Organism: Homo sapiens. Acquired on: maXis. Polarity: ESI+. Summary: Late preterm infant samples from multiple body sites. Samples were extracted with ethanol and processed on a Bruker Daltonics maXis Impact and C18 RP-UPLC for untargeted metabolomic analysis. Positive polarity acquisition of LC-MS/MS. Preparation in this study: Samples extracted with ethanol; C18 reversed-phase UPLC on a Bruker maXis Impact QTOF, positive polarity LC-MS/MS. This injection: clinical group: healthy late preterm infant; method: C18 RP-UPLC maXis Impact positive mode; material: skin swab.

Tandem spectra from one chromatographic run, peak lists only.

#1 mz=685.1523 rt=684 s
99.082(462); 186.124(594); 380.246(1000); 389.254(613); 409.268(499); 438.289(747); 447.299(493); 448.299(354); 467.307(517); 467.814(698); 496.334(513); 505.330(381); 525.356(426); 563.380(468); 564.385(362); 621.422(480); 679.462(696); 680.476(340)

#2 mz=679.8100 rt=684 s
117.092(129); 337.105(458); 338.109(102); 365.138(1000); 366.142(193); 380.246(168); 389.252(175); 409.268(160); 409.777(94); 438.289(244); 447.295(203); 467.312(233); 467.812(102); 496.338(170); 505.336(119); 563.378(112); 621.425(128); 677.412(117)

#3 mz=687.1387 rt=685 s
117.093(23); 313.196(18); 380.244(33); 389.255(20); 409.269(41); 438.292(36); 438.789(30); 447.291(49); 467.311(32); 467.818(26); 496.332(35); 496.838(18); 505.338(35); 525.354(17); 563.372(25); 621.426(33); 679.464(40); 687.138(1000)

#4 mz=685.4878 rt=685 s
175.134(372); 186.122(410); 313.196(388); 351.231(590); 389.253(501); 409.266(617); 409.771(583); 438.291(693); 438.787(417); 447.297(838); 467.310(1000); 496.329(607); 496.837(406); 505.340(583); 525.352(370); 563.381(698); 621.419(536); 679.462(848)

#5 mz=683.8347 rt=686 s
117.093(411); 366.139(374); 380.248(766); 380.749(478); 389.255(469); 409.267(858); 409.764(503); 438.289(1000); 438.792(477); 447.297(880); 467.311(733); 467.817(484); 496.331(588); 505.336(793); 525.349(431); 563.384(798); 621.426(553); 679.463(592)

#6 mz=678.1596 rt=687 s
337.105(554); 351.225(176); 365.137(1000); 366.141(166); 380.250(220); 389.255(188); 409.267(261); 409.771(153); 438.287(303); 438.789(175); 447.297(210); 467.310(159); 467.812(150); 496.329(247); 505.338(122); 525.351(169); 563.380(121); 621.423(147)

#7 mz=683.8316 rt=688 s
233.176(333); 313.200(402); 380.249(500); 389.251(562); 409.270(778); 409.775(361); 438.288(1000); 438.790(467); 447.295(687); 467.310(917); 496.331(393); 505.337(537); 525.351(471); 525.856(329); 554.375(373); 563.377(365); 621.421(482); 679.458(611)

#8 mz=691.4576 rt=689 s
155.077(43); 174.073(43); 209.044(30); 249.055(45); 261.130(55); 337.111(31); 365.153(39); 447.300(40); 563.383(39); 621.422(71); 679.466(57); 687.137(106); 687.475(213); 687.805(1000); 688.141(529); 688.477(193); 688.803(59); 691.456(38)

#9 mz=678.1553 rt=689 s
117.092(171); 175.134(206); 233.176(162); 337.106(521); 365.138(1000); 366.138(185); 380.246(313); 389.255(188); 409.268(321); 438.290(341); 447.297(273); 467.309(344); 467.808(204); 496.834(225); 505.337(221); 525.352(265); 554.376(160); 621.416(171)

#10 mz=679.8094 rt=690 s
117.091(167); 186.125(141); 331.209(130); 337.105(424); 338.108(196); 365.137(1000); 366.141(201); 380.245(238); 389.252(202); 409.270(264); 438.287(251); 447.294(301); 467.313(280); 467.814(149); 496.330(259); 505.342(231); 525.353(173); 563.379(137)

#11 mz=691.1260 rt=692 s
174.079(29); 307.097(21); 481.244(24); 563.374(29); 621.414(23); 679.467(29); 686.802(25); 687.142(162); 687.471(1000); 687.807(897); 688.139(386); 688.475(155); 688.812(31)

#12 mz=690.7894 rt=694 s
686.806(69); 687.140(1000); 687.474(906); 687.805(488); 688.139(187); 688.477(79)

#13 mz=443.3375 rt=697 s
259.043(53); 399.233(49); 441.318(76); 443.334(1000)

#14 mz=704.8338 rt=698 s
117.091(134); 365.137(1000); 366.141(204); 380.248(123); 389.255(159); 409.265(129); 438.296(159); 438.798(213); 447.290(186); 467.312(213); 496.331(100); 505.333(152); 525.349(111); 554.375(164); 563.377(167); 612.916(130); 621.421(164); 679.467(152)

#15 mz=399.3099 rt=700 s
115.964(316); 117.961(85); 118.969(74); 133.973(83); 399.309(1000)

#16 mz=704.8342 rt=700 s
365.137(1000); 380.246(186); 389.255(324); 409.266(258); 409.763(239); 438.286(274); 438.796(183); 447.294(289); 467.313(254); 467.813(167); 496.330(222); 505.332(231); 525.351(244); 525.855(211); 554.372(213); 563.377(308); 621.429(165); 679.471(237)

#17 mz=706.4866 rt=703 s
117.089(20); 351.228(30); 365.137(94); 366.142(21); 371.241(28); 409.269(48); 438.290(56); 447.294(28); 467.309(35); 467.810(22); 496.329(30); 505.336(25); 525.353(34); 563.376(35); 583.394(24); 621.421(22); 679.459(30); 706.485(1000)

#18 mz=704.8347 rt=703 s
117.091(246); 186.124(172); 233.175(172); 365.137(1000); 380.244(538); 389.256(318); 409.269(407); 438.285(265); 447.291(321); 448.296(210); 467.307(476); 496.332(321); 505.327(327); 525.349(256); 525.855(274); 563.375(172); 621.421(233); 679.469(309)

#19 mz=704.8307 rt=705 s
365.137(1000); 380.242(327); 389.250(349); 409.273(399); 438.292(619); 438.793(260); 447.293(432); 467.309(507); 467.811(366); 496.332(406); 496.836(275); 505.333(375); 525.356(394); 525.851(383); 563.377(289); 583.397(298); 621.417(403); 679.457(311)

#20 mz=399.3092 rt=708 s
115.964(140); 116.970(57); 117.960(73); 118.968(44); 133.979(47); 247.931(50); 328.984(48); 397.296(67); 399.310(1000)

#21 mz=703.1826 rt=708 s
117.091(484); 157.102(396); 186.124(568); 365.137(677); 380.248(423); 389.253(489); 409.271(707); 409.770(588); 438.289(835); 447.293(623); 467.311(1000); 467.812(484); 496.330(576); 505.334(607); 554.368(478); 621.419(482); 679.464(522); 680.461(404)

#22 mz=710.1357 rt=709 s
365.136(110); 366.139(24); 706.148(68); 706.485(820); 706.821(1000); 707.153(543); 707.490(225); 707.823(81); 708.156(30)

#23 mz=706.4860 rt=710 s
117.092(18); 365.137(61); 380.249(27); 389.251(37); 409.266(37); 409.770(18); 438.288(45); 447.292(28); 467.308(47); 467.814(18); 496.331(43); 525.350(29); 525.850(22); 554.367(19); 563.381(25); 621.423(33); 679.460(36); 706.484(1000)

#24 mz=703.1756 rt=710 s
175.133(438); 351.225(647); 365.135(564); 380.246(450); 389.252(666); 409.267(635); 438.293(729); 438.792(416); 447.296(758); 467.313(1000); 467.816(461); 496.331(656); 496.835(581); 505.340(521); 525.354(644); 563.377(484); 621.419(474); 679.464(376)

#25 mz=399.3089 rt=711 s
115.965(141); 116.972(133); 117.960(103); 133.973(76); 399.310(1000)

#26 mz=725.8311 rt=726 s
117.089(22); 380.247(19); 409.267(40); 447.296(20); 467.312(19); 679.460(24); 725.832(1000)

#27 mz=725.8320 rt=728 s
337.103(10); 389.256(13); 409.273(18); 409.766(9); 438.279(13); 447.293(11); 467.309(18); 496.333(10); 621.418(10); 679.447(9); 724.283(9); 725.831(1000)

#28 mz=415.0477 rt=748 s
105.033(275); 149.059(1000); 150.061(121); 150.983(146); 168.994(27); 177.000(35); 194.970(53); 195.009(119); 200.986(37); 212.984(116); 230.994(28); 238.999(200); 257.012(23); 265.014(44); 283.025(219); 284.027(36); 336.813(23); 415.048(35)

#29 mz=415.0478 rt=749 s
105.033(399); 106.037(43); 149.058(1000); 150.063(121); 150.983(173); 168.993(75); 177.000(37); 194.974(39); 195.010(142); 212.984(153); 220.988(42); 230.994(89); 238.998(258); 240.003(46); 265.016(69); 283.024(284); 284.026(39); 415.043(46)
